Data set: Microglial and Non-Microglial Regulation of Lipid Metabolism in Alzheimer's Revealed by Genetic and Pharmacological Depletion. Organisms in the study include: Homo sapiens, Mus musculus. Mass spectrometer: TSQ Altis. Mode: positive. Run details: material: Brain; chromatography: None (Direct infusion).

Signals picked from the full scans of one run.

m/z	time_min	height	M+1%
952.5	5.66	3.4e5	-
988.7	5.66	3.0e5	-
756.8	5.66	2.8e5	-
968.8	5.67	3.3e5	-
993.3	5.67	3.3e5	-
954.0	5.67	3.1e5	-
730.1	5.67	2.9e5	-
858.8	5.67	2.8e5	-
706.8	5.67	2.5e5	-
730.9	5.67	2.5e5	-
623.6	5.67	2.3e5	-
985.1	5.67	1.8e5	-
894.7	5.68	3.4e5	-
936.6	5.68	3.4e5	-
867.1	5.68	3.1e5	-
668.0	5.68	2.6e5	-
870.7	5.68	2.3e5	-
687.1	5.68	2.2e5	-
904.1	5.70	3.7e5	-
743.1	5.70	3.6e5	-
991.8	5.70	3.0e5	-
619.6	5.70	2.8e5	-
875.8	5.70	2.7e5	-
677.7	5.70	2.6e5	-
664.4	5.70	2.4e5	-
922.1	5.70	2.4e5	-
924.7	5.70	2.2e5	-
676.8	5.70	2.0e5	-
690.8	5.71	2.9e5	-
953.2	5.71	2.8e5	-
709.7	5.71	2.7e5	-
665.4	5.71	2.7e5	-
716.8	5.71	2.6e5	-
933.2	5.71	2.6e5	-
917.5	5.71	2.4e5	-
920.4	5.72	3.5e5	-
957.0	5.72	3.3e5	-
893.6	5.72	3.3e5	-
718.3	5.72	2.7e5	-
654.5	5.72	2.7e5	-
943.1	5.72	2.6e5	-
987.9	5.72	2.4e5	-
630.9	5.74	3.5e5	-
963.5	5.75	3.7e5	-
827.9	5.75	2.9e5	-
622.7	5.75	2.5e5	-
672.9	5.75	2.4e5	-
629.0	5.75	1.9e5	-
960.4	5.76	3.5e5	-
887.6	5.76	2.9e5	-
913.0	5.76	2.8e5	-
876.3	5.78	3.1e5	-
893.0	5.78	3.0e5	-
759.1	5.78	2.9e5	-
647.1	5.78	2.8e5	57
937.5	5.79	3.5e5	-
967.9	5.79	3.1e5	-
955.9	5.79	3.1e5	-
907.4	5.79	3.1e5	-
880.1	5.79	2.9e5	-
883.7	5.79	2.7e5	-
702.7	5.79	2.6e5	-
977.0	5.79	2.4e5	-
733.0	5.79	2.4e5	-
629.6	5.79	2.3e5	-
967.1	5.79	2.1e5	-
729.0	5.80	3.3e5	-
928.3	5.80	3.1e5	-
997.2	5.80	3.0e5	-
698.3	5.80	2.9e5	-
663.3	5.82	3.5e5	64
911.1	5.82	3.1e5	-
629.4	5.82	3.0e5	-
937.2	5.82	2.9e5	-
643.1	5.82	2.9e5	-
837.1	5.82	2.7e5	-
627.2	5.83	3.6e5	-
893.4	5.83	3.2e5	-
917.1	5.83	2.8e5	-
726.8	5.83	2.7e5	-
873.7	5.83	2.6e5	-
721.0	5.83	2.5e5	-
640.8	5.83	2.3e5	-
687.6	5.85	3.4e5	-
633.3	5.85	3.1e5	-
609.7	5.85	2.8e5	-
666.8	5.85	2.0e5	-
602.3	5.86	2.9e5	-
942.9	5.86	2.7e5	-
719.3	5.86	2.7e5	-
857.0	5.86	2.6e5	-
615.9	5.86	2.4e5	-
726.0	5.86	1.9e5	-
665.7	5.86	1.5e5	-
941.6	5.87	3.7e5	-
648.9	5.87	2.9e5	-
686.7	5.87	2.9e5	-
869.8	5.87	2.6e5	-
674.0	5.87	2.6e5	-
645.1	5.87	2.0e5	-
657.8	5.89	3.1e5	-
749.8	5.89	2.7e5	-
672.4	5.89	2.5e5	-
858.0	5.90	2.7e5	-
965.0	5.90	2.7e5	-
970.9	5.90	2.7e5	-
719.7	5.90	2.6e5	-
712.7	5.90	2.6e5	-
990.9	5.91	3.1e5	-
911.8	5.91	3.0e5	-
730.0	5.91	3.0e5	-
771.9	5.91	2.9e5	-
920.8	5.91	2.8e5	-
633.6	5.91	2.4e5	-
955.5	5.93	3.8e5	-
618.2	5.93	2.5e5	-
608.5	5.93	2.0e5	-
629.9	5.93	1.4e5	-
989.5	5.94	3.7e5	-
843.9	5.94	3.2e5	-
934.7	5.94	3.2e5	-
896.0	5.94	3.1e5	-
613.5	5.94	2.4e5	-
628.4	5.95	3.5e5	-
670.4	5.95	3.4e5	-
956.0	5.95	3.0e5	-
957.5	5.95	3.0e5	-
909.9	5.95	2.8e5	-
864.1	5.95	2.6e5	-
709.0	5.97	3.0e5	-
926.5	5.97	2.9e5	-
718.9	5.97	2.5e5	-
690.0	5.97	2.4e5	-
614.3	5.97	2.4e5	-
882.6	5.98	3.7e5	-
982.1	5.98	3.7e5	-
918.3	5.98	3.3e5	90
691.0	5.98	3.3e5	-
749.0	5.98	3.1e5	-
923.3	5.98	2.9e5	-
604.3	5.98	2.6e5	-
661.6	5.98	2.6e5	-
724.8	5.99	3.1e5	-
989.1	5.99	3.1e5	-
994.6	5.99	3.0e5	-
917.5	5.99	2.8e5	-
613.1	5.99	2.7e5	-
677.4	5.99	2.6e5	-
716.0	5.99	2.5e5	-
622.9	5.99	2.5e5	-
828.0	5.99	2.5e5	-
733.8	5.99	2.5e5	-
906.4	6.01	3.6e5	-
932.1	6.01	3.2e5	-
907.1	6.01	3.1e5	-
667.3	6.01	2.8e5	-
625.9	6.01	2.2e5	-
945.1	6.01	2.0e5	-
940.9	6.02	3.4e5	-
744.4	6.02	3.3e5	-
951.1	6.02	3.2e5	83
958.8	6.02	3.1e5	-
673.4	6.02	2.8e5	-
925.1	6.02	2.8e5	-
620.1	6.02	2.7e5	-
657.0	6.02	2.0e5	-
901.8	6.03	3.3e5	-
869.8	6.03	3.0e5	-
897.2	6.03	2.9e5	-
915.2	6.03	2.9e5	75
699.0	6.03	2.4e5	-
967.1	6.03	2.3e5	-
979.9	6.03	2.1e5	-
618.6	6.03	1.9e5	-
977.2	6.05	3.4e5	81
645.1	6.05	3.1e5	-
984.1	6.05	3.0e5	-
648.7	6.05	2.9e5	-
979.3	6.05	2.9e5	-
642.1	6.05	2.8e5	-
663.2	6.05	2.6e5	-
900.9	6.05	2.4e5	-
676.0	6.05	2.0e5	-
710.2	6.06	3.4e5	-
938.2	6.06	3.1e5	88
997.2	6.06	3.0e5	-
921.7	6.06	3.0e5	-
893.1	6.06	2.5e5	-
936.8	6.06	2.2e5	-
688.7	6.07	3.7e5	-
856.1	6.07	3.2e5	83
997.9	6.07	3.2e5	82
643.3	6.07	2.9e5	-
887.3	6.07	2.8e5	-
867.1	6.07	2.7e5	-
894.6	6.07	2.7e5	-
953.0	6.07	2.6e5	-
944.3	6.09	3.3e5	-
908.0	6.09	3.1e5	-
661.3	6.09	2.8e5	-
942.0	6.09	2.6e5	-
968.1	6.09	2.5e5	-
611.8	6.09	2.2e5	-
904.4	6.10	3.7e5	-
874.0	6.10	3.3e5	60
974.0	6.10	3.0e5	-
614.9	6.10	2.0e5	-
843.2	6.11	3.3e5	-
617.4	6.11	3.0e5	-
980.8	6.11	3.0e5	-
903.2	6.11	3.0e5	-
888.0	6.11	2.5e5	-
706.8	6.11	2.4e5	-
655.0	6.11	2.2e5	-
610.0	6.11	2.2e5	-
660.0	6.11	2.0e5	-
647.1	6.13	3.5e5	-
962.6	6.13	3.3e5	-
956.5	6.13	3.2e5	-
732.7	6.13	3.2e5	-
745.0	6.13	3.0e5	-
676.9	6.13	2.3e5	-
612.9	6.13	2.0e5	-
642.4	6.14	3.0e5	-
664.7	6.14	2.9e5	-
902.8	6.14	2.6e5	-
923.9	6.14	2.5e5	-
912.2	6.14	2.5e5	-
626.9	6.14	2.1e5	-
624.0	6.14	1.9e5	-
670.4	6.15	3.2e5	-
905.7	6.15	3.0e5	-
872.1	6.15	3.0e5	-
884.1	6.15	3.0e5	-
928.0	6.15	2.8e5	-
886.0	6.15	2.7e5	-
662.3	6.15	2.6e5	-
773.0	6.17	3.0e5	-
602.7	6.17	3.0e5	-
751.9	6.17	2.8e5	-
671.8	6.17	2.8e5	-
966.0	6.17	2.6e5	-
632.8	6.17	2.6e5	-
660.5	6.17	2.5e5	-
644.5	6.17	2.5e5	-
928.9	6.18	3.1e5	-
661.6	6.18	3.1e5	-
933.1	6.18	3.0e5	-
985.9	6.18	2.9e5	-
976.1	6.18	2.3e5	-
668.6	6.18	1.8e5	-
685.2	6.19	2.6e5	-
945.0	6.19	2.0e5	-
716.4	6.21	2.5e5	-
970.9	6.21	2.3e5	-
628.6	6.21	2.2e5	-
960.6	6.22	3.7e5	-
706.4	6.22	3.3e5	-
992.1	6.22	3.2e5	-
917.2	6.22	3.1e5	-
861.9	6.22	3.1e5	-
907.5	6.22	3.1e5	-
649.6	6.22	3.0e5	-
879.9	6.22	3.0e5	88
646.4	6.22	2.9e5	-
618.4	6.22	2.8e5	-
745.2	6.22	2.7e5	-
608.2	6.22	2.5e5	-
925.5	6.23	3.4e5	-
975.5	6.23	2.9e5	-
634.8	6.23	2.6e5	-
684.0	6.23	2.1e5	-
934.8	6.25	3.7e5	-
702.4	6.25	3.0e5	-
658.4	6.25	2.9e5	-
969.0	6.25	2.8e5	-
719.2	6.25	2.8e5	-
728.4	6.25	2.8e5	-
911.7	6.25	2.7e5	-
629.8	6.25	2.2e5	-
638.7	6.25	1.8e5	-
885.1	6.26	3.2e5	-
673.4	6.26	2.9e5	-
702.0	6.26	2.9e5	-
866.8	6.26	2.8e5	-
747.9	6.26	2.4e5	-
864.7	6.27	3.4e5	-
979.6	6.27	3.3e5	-
871.1	6.27	2.8e5	-
721.7	6.27	2.8e5	-
964.1	6.27	2.6e5	-
676.9	6.27	2.3e5	-
684.8	6.29	3.2e5	-
940.1	6.29	3.2e5	-
936.0	6.29	2.9e5	-
887.4	6.29	2.9e5	-
973.7	6.29	2.9e5	-
617.9	6.29	2.4e5	-
618.9	6.29	2.4e5	-
779.3	6.30	3.7e5	-
865.7	6.30	3.6e5	-
995.4	6.30	3.3e5	-
707.4	6.30	3.3e5	-
836.9	6.30	3.3e5	-
959.4	6.30	3.0e5	-
907.0	6.30	2.9e5	-
674.1	6.30	2.8e5	-
728.7	6.30	2.6e5	-
617.6	6.30	2.6e5	-
927.0	6.30	2.3e5	-
678.2	6.30	2.3e5	-
873.0	6.30	1.6e5	-
751.1	6.31	3.3e5	-
666.3	6.31	3.1e5	-
972.9	6.31	2.8e5	-
620.7	6.31	2.8e5	-
619.8	6.31	2.6e5	-
713.6	6.31	2.3e5	-
727.9	6.31	1.6e5	-
749.7	6.33	2.9e5	-
643.8	6.33	2.8e5	-
646.4	6.33	2.3e5	-
661.1	6.34	2.9e5	-
871.9	6.34	2.6e5	-
622.5	6.34	2.4e5	-
617.3	6.34	2.3e5	-
657.1	6.34	2.1e5	-
859.0	6.34	2.0e5	-
872.4	6.35	3.5e5	-
707.1	6.35	2.8e5	-
662.1	6.35	2.5e5	-
672.1	6.35	2.1e5	-
961.3	6.37	3.7e5	-
926.5	6.37	3.3e5	-
960.3	6.37	3.0e5	-
678.6	6.37	2.4e5	-
618.5	6.37	2.4e5	-
885.9	6.37	2.3e5	-
992.4	6.38	3.6e5	-
827.0	6.38	3.4e5	-
689.6	6.38	2.9e5	-
702.9	6.38	2.9e5	-
937.0	6.38	2.9e5	-
895.0	6.38	2.8e5	-
986.9	6.38	2.7e5	-
620.2	6.38	2.7e5	-
720.7	6.38	2.6e5	-
659.9	6.38	2.4e5	-
870.6	6.39	3.4e5	-
904.7	6.39	3.3e5	-
731.8	6.39	3.0e5	-
602.3	6.39	2.9e5	-
868.9	6.39	2.8e5	-
889.3	6.39	2.8e5	-
677.7	6.39	2.6e5	-
654.9	6.39	2.5e5	-
927.6	6.41	3.4e5	-
877.2	6.41	3.3e5	-
965.0	6.41	3.3e5	-
997.0	6.41	3.2e5	-
687.8	6.41	3.1e5	-
823.0	6.41	3.1e5	-
704.8	6.41	2.8e5	-
732.9	6.41	2.8e5	-
701.0	6.41	2.7e5	-
714.0	6.41	2.6e5	-
955.1	6.41	2.6e5	-
856.1	6.41	2.4e5	-
611.8	6.41	2.2e5	-
614.4	6.41	2.1e5	-
646.7	6.41	1.9e5	-
831.9	6.42	3.2e5	-
959.7	6.42	2.9e5	-
923.2	6.42	2.8e5	-
845.9	6.42	2.8e5	-
862.9	6.42	2.7e5	-
605.0	6.43	3.3e5	-
727.1	6.43	2.7e5	-
666.8	6.43	2.4e5	-
627.9	6.43	2.3e5	-
719.9	6.43	2.0e5	-
963.1	6.45	2.6e5	-
977.8	6.45	2.0e5	-
744.1	6.46	3.4e5	-
604.4	6.46	3.1e5	-
917.1	6.46	3.1e5	-
882.1	6.46	2.8e5	-
915.0	6.46	2.7e5	-
821.9	6.47	3.5e5	-
869.8	6.47	3.0e5	-
975.1	6.47	2.8e5	-
968.8	6.47	2.7e5	-
979.8	6.47	2.6e5	-
623.5	6.47	2.6e5	-
663.9	6.47	2.1e5	-
847.7	6.49	3.6e5	-
917.7	6.49	3.6e5	-
869.0	6.49	3.3e5	-
669.7	6.49	2.7e5	-
960.3	6.49	2.7e5	-
